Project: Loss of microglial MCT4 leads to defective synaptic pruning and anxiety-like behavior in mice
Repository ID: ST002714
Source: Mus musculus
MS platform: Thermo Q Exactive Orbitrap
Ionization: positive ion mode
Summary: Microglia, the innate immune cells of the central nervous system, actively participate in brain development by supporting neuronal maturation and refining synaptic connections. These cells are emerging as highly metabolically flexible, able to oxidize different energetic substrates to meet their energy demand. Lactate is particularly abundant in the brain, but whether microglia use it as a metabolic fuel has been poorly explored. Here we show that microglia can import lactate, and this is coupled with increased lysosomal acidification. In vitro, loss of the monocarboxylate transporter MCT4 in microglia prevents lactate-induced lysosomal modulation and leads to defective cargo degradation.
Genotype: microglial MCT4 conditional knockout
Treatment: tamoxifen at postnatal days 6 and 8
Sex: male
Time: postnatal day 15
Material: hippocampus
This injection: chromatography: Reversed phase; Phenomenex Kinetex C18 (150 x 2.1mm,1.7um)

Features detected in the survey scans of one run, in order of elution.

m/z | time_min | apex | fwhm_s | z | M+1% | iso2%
217.105 | 2.02 | 1.1e4 | 3 | - | - | -
304.300 | 2.02 | 6.3e3 | 3 | - | - | -
125.000 | 2.02 | 6.0e3 | 6 | - | - | -
837.614 | 2.02 | 5.2e3 | 1 | - | - | -
815.635 | 2.02 | 5.0e3 | 4 | - | - | -
87.174 | 2.02 | 3.0e3 | 6 | - | - | -
748.581 | 2.02 | 2.3e3 | 3 | - | - | -
496.340 | 2.03 | 1.7e5 | 3 | 1 | 26 | 5
223.064 | 2.03 | 8.6e4 | 2 | - | - | -
296.147 | 2.04 | 4.8e3 | 3 | - | - | -
83.070 | 2.04 | 3.9e3 | 4 | - | - | -
158.964 | 2.04 | 3.4e3 | 9 | - | - | -
418.238 | 2.06 | 5.5e4 | 3 | - | - | -
307.227 | 2.06 | 4.9e4 | 2 | - | - | -
81.505 | 2.06 | 9.5e3 | 7 | - | - | -
84.066 | 2.06 | 4.0e3 | 3 | - | - | -
886.553 | 2.06 | 4.0e3 | 5 | - | - | -
779.542 | 2.06 | 3.7e3 | 12 | - | - | -
92.732 | 2.06 | 3.5e3 | 7 | - | - | -
225.196 | 2.07 | 6.3e4 | 2 | - | - | -
289.216 | 2.07 | 2.2e4 | 3 | 1 | 19 | -
158.154 | 2.08 | 1.1e5 | 2 | - | - | -
267.174 | 2.08 | 3.0e4 | 3 | 1 | 20 | -
878.570 | 2.08 | 6.7e3 | 10 | 1 | 67 | -
89.729 | 2.08 | 4.9e3 | 6 | - | - | -
89.953 | 2.08 | 4.7e3 | 5 | - | - | -
423.740 | 2.08 | 2.6e3 | 6 | - | - | -
415.212 | 2.09 | 1.3e5 | 2 | - | - | -
130.534 | 2.09 | 7.7e4 | 12 | - | - | -
113.071 | 2.09 | 2.3e4 | 2 | - | - | -
812.523 | 2.09 | 2.0e4 | 8 | 1 | 52 | -
117.066 | 2.09 | 1.1e4 | 2 | - | - | -
779.577 | 2.09 | 4.9e3 | 10 | - | - | -
84.395 | 2.09 | 3.8e3 | 4 | - | - | -
433.725 | 2.09 | 2.3e3 | 5 | - | - | -
842.570 | 2.09 | 2.2e3 | 4 | - | - | -
810.030 | 2.09 | 2.2e3 | 4 | - | - | -
602.273 | 2.10 | 9.0e3 | 5 | - | - | -
252.232 | 2.10 | 5.1e3 | 2 | - | - | -
798.032 | 2.10 | 2.3e3 | 4 | - | - | -
760.514 | 2.11 | 5.7e3 | 6 | - | - | -
760.643 | 2.11 | 4.1e3 | 6 | - | - | -
85.393 | 2.11 | 3.2e3 | 13 | - | - | -
812.046 | 2.11 | 3.2e3 | 5 | - | - | -
400.272 | 2.11 | 2.9e3 | 7 | - | - | -
811.039 | 2.11 | 2.9e3 | 3 | - | - | -
87.174 | 2.11 | 2.7e3 | 4 | - | - | -
650.440 | 2.11 | 2.2e3 | 7 | - | - | -
89.507 | 2.12 | 2.4e4 | 11 | - | - | -
260.168 | 2.12 | 1.6e4 | 3 | - | - | -
343.267 | 2.12 | 8.9e3 | 3 | - | - | -
343.296 | 2.12 | 8.3e3 | 5 | 1 | 18 | -
374.212 | 2.12 | 7.9e3 | 5 | - | - | -
173.079 | 2.12 | 6.1e3 | 9 | - | - | -
256.152 | 2.12 | 4.3e3 | 9 | - | - | -
111.541 | 2.12 | 4.3e3 | 6 | - | - | -
233.079 | 2.12 | 4.2e3 | 10 | - | - | -
728.557 | 2.12 | 3.4e3 | 12 | - | - | -
716.523 | 2.12 | 2.6e3 | 8 | - | - | -
411.264 | 2.12 | 2.3e3 | 3 | - | - | -
374.319 | 2.13 | 5.0e3 | 4 | - | - | -
268.227 | 2.13 | 3.4e3 | 2 | - | - | -
402.735 | 2.13 | 3.2e3 | 7 | - | - | -
788.553 | 2.13 | 2.2e3 | 4 | - | - | -
422.762 | 2.13 | 2.2e3 | 4 | - | - | -
338.342 | 2.13 | 6.3e3 | 5 | - | - | -
233.111 | 2.13 | 3.7e3 | 2 | - | - | -
278.248 | 2.14 | 1.1e4 | 2 | - | - | -
814.538 | 2.14 | 9.0e3 | 12 | - | - | -
364.358 | 2.14 | 3.9e3 | 3 | - | - | -
143.061 | 2.14 | 3.4e3 | 10 | - | - | -
81.729 | 2.14 | 3.0e3 | 3 | - | - | -
376.316 | 2.14 | 2.7e3 | 4 | - | - | -
84.057 | 2.15 | 1.8e4 | 6 | - | - | -
375.215 | 2.15 | 5.6e3 | 8 | - | - | -
341.251 | 2.15 | 3.1e3 | 9 | - | - | -
578.273 | 2.15 | 2.7e3 | 8 | - | - | -
448.342 | 2.17 | 1.6e4 | 10 | - | - | -
294.243 | 2.17 | 8.2e3 | 2 | - | - | -
281.248 | 2.17 | 6.5e3 | 4 | - | - | -
354.319 | 2.17 | 4.8e3 | 3 | - | - | -
815.541 | 2.17 | 4.6e3 | 11 | - | - | -
133.530 | 2.17 | 2.3e3 | 21 | - | - | -
104.107 | 2.18 | 6.7e4 | 5 | - | - | -
106.951 | 2.18 | 7.0e3 | 5 | - | - | -
417.751 | 2.18 | 2.5e3 | 3 | - | - | -
105.042 | 2.18 | 1.5e5 | 3 | - | - | -
311.201 | 2.18 | 3.0e3 | 3 | - | - | -
297.197 | 2.20 | 5.4e3 | 3 | - | - | -
186.186 | 2.20 | 4.1e3 | 3 | - | - | -
303.233 | 2.20 | 2.2e3 | 4 | - | - | -
74.071 | 2.21 | 6.7e4 | 3 | - | - | -
83.058 | 2.21 | 1.2e4 | 4 | - | - | -
172.133 | 2.21 | 2.6e3 | 3 | - | - | -
144.982 | 2.22 | 4.3e5 | 7 | - | - | -
281.190 | 2.22 | 1.8e4 | 3 | - | - | -
179.093 | 2.22 | 1.5e4 | 5 | - | - | -
251.180 | 2.22 | 6.1e3 | 3 | - | - | -
449.346 | 2.22 | 4.1e3 | 12 | - | - | -
406.332 | 2.22 | 3.5e3 | 3 | - | - | -
401.728 | 2.22 | 2.4e3 | 4 | - | - | -
280.264 | 2.23 | 1.2e5 | 2 | 1 | 17 | -
124.087 | 2.23 | 6.2e4 | 10 | - | - | -
263.237 | 2.23 | 6.5e3 | 2 | - | - | -
189.053 | 2.23 | 4.8e3 | 11 | - | - | -
115.070 | 2.23 | 3.3e3 | 8 | - | - | -
797.529 | 2.23 | 2.7e3 | 9 | - | - | -
81.521 | 2.23 | 2.3e3 | 5 | - | - | -
81.729 | 2.23 | 2.2e3 | 3 | - | - | -
267.173 | 2.24 | 2.6e4 | 3 | 1 | 14 | -
295.227 | 2.24 | 3.9e3 | 6 | - | - | -
144.976 | 2.24 | 3.3e3 | 6 | - | - | -
163.076 | 2.25 | 9.1e4 | 2 | - | - | -
296.259 | 2.25 | 6.7e4 | 2 | 1 | 20 | -
365.136 | 2.25 | 5.6e4 | 2 | - | - | -
140.082 | 2.25 | 4.8e4 | 4 | - | - | -
343.155 | 2.25 | 4.3e4 | 2 | - | - | -
122.925 | 2.25 | 2.0e4 | 5 | - | - | -
381.110 | 2.25 | 1.9e4 | 2 | - | - | -
84.058 | 2.25 | 1.4e4 | 3 | - | - | -
200.201 | 2.25 | 1.3e4 | 2 | - | - | -
385.347 | 2.25 | 1.1e4 | 3 | 1 | 23 | -
106.951 | 2.25 | 8.9e3 | 4 | - | - | -
106.046 | 2.25 | 8.4e3 | 4 | - | - | -
132.003 | 2.25 | 5.4e3 | 11 | - | - | -
89.617 | 2.25 | 5.0e3 | 5 | - | - | -
318.241 | 2.25 | 4.7e3 | 3 | - | - | -
279.232 | 2.25 | 4.3e3 | 4 | - | - | -
478.836 | 2.25 | 3.7e3 | 10 | - | - | -
144.976 | 2.25 | 3.6e3 | 3 | - | - | -
550.629 | 2.25 | 2.9e3 | 3 | - | - | -
89.729 | 2.25 | 2.6e3 | 2 | - | - | -
272.126 | 2.25 | 2.6e3 | 4 | - | - | -
120.056 | 2.25 | 2.6e3 | 4 | - | - | -
81.729 | 2.25 | 2.3e3 | 3 | - | - | -
410.849 | 2.27 | 3.3e3 | 12 | - | - | -
394.875 | 2.27 | 2.2e3 | 22 | - | - | -
226.217 | 2.30 | 2.1e4 | 2 | - | - | -
822.532 | 2.30 | 2.6e3 | 8 | - | - | -
144.982 | 2.30 | 6.8e5 | 5 | 1 | 4 | 45
557.095 | 2.30 | 9.4e4 | 2 | 1 | 48 | 39
140.082 | 2.30 | 4.3e4 | 3 | - | - | -
84.508 | 2.30 | 3.6e4 | 8 | - | - | -
536.166 | 2.30 | 2.7e4 | 3 | 1 | 48 | 29
103.955 | 2.30 | 2.4e4 | 4 | - | - | -
522.356 | 2.30 | 2.3e4 | 12 | 1 | 28 | -
89.507 | 2.30 | 1.5e4 | 5 | - | - | -
798.541 | 2.30 | 1.5e4 | 2 | - | - | -
482.325 | 2.30 | 1.5e4 | 16 | 1 | 26 | -
84.057 | 2.30 | 1.4e4 | 3 | - | - | -
179.093 | 2.30 | 1.2e4 | 2 | - | - | -
738.508 | 2.30 | 1.1e4 | 11 | 1 | 67 | -
541.121 | 2.30 | 1.1e4 | 2 | 1 | 52 | -
106.951 | 2.30 | 9.6e3 | 9 | - | - | -
105.954 | 2.30 | 9.3e3 | 5 | - | - | -
258.900 | 2.30 | 8.8e3 | 3 | - | - | -
820.526 | 2.30 | 8.1e3 | 2 | - | - | -
274.873 | 2.30 | 8.0e3 | 11 | - | - | -
519.140 | 2.30 | 7.6e3 | 2 | - | - | -
217.105 | 2.30 | 5.9e3 | 6 | - | - | -
84.284 | 2.30 | 5.8e3 | 5 | - | - | -
81.617 | 2.30 | 5.7e3 | 10 | - | - | -
81.505 | 2.30 | 5.5e3 | 5 | - | - | -
85.393 | 2.30 | 5.4e3 | 4 | - | - | -
520.139 | 2.30 | 5.2e3 | 3 | - | - | -
84.731 | 2.30 | 3.8e3 | 2 | - | - | -
89.953 | 2.30 | 3.3e3 | 13 | - | - | -
89.729 | 2.30 | 2.9e3 | 4 | - | - | -
282.279 | 2.30 | 2.8e3 | 2 | - | - | -
771.514 | 2.30 | 2.8e3 | 11 | - | - | -
342.861 | 2.30 | 2.7e3 | 13 | - | - | -
844.525 | 2.30 | 2.5e3 | 5 | - | - | -
743.543 | 2.30 | 2.4e3 | 4 | - | - | -
132.056 | 2.30 | 2.3e3 | 7 | - | - | -
338.342 | 2.31 | 6.2e5 | 3 | 1 | 25 | 3
321.316 | 2.32 | 3.5e3 | 3 | - | - | -
124.923 | 2.32 | 3.4e3 | 20 | - | - | -
265.159 | 2.32 | 2.7e3 | 6 | - | - | -
105.042 | 2.33 | 2.6e5 | 7 | 1 | 5 | -
114.066 | 2.33 | 1.6e5 | 3 | 1 | 5 | -
74.071 | 2.33 | 8.5e4 | 3 | - | - | -
79.990 | 2.33 | 3.3e4 | 6 | - | - | -
122.925 | 2.33 | 3.3e4 | 6 | - | - | -
86.097 | 2.33 | 2.8e4 | 3 | - | - | -
90.977 | 2.33 | 1.9e4 | 4 | - | - | -
108.081 | 2.33 | 6.3e3 | 4 | - | - | -
155.155 | 2.33 | 3.9e3 | 5 | - | - | -
136.048 | 2.33 | 3.7e3 | 6 | - | - | -
132.035 | 2.33 | 3.7e3 | 5 | - | - | -
81.988 | 2.33 | 3.7e3 | 9 | - | - | -
87.398 | 2.33 | 2.6e3 | 4 | - | - | -
148.112 | 2.33 | 2.1e3 | 4 | - | - | -
84.064 | 2.35 | 7.4e4 | 3 | - | - | -
84.731 | 2.35 | 2.6e3 | 4 | - | - | -
110.522 | 2.35 | 2.1e4 | 13 | - | - | -
283.263 | 2.35 | 6.7e3 | 4 | - | - | -
299.259 | 2.35 | 3.5e3 | 4 | - | - | -
101.067 | 2.35 | 3.0e3 | 4 | - | - | -
84.911 | 2.35 | 2.9e3 | 4 | - | - | -
111.522 | 2.35 | 2.2e3 | 6 | - | - | -
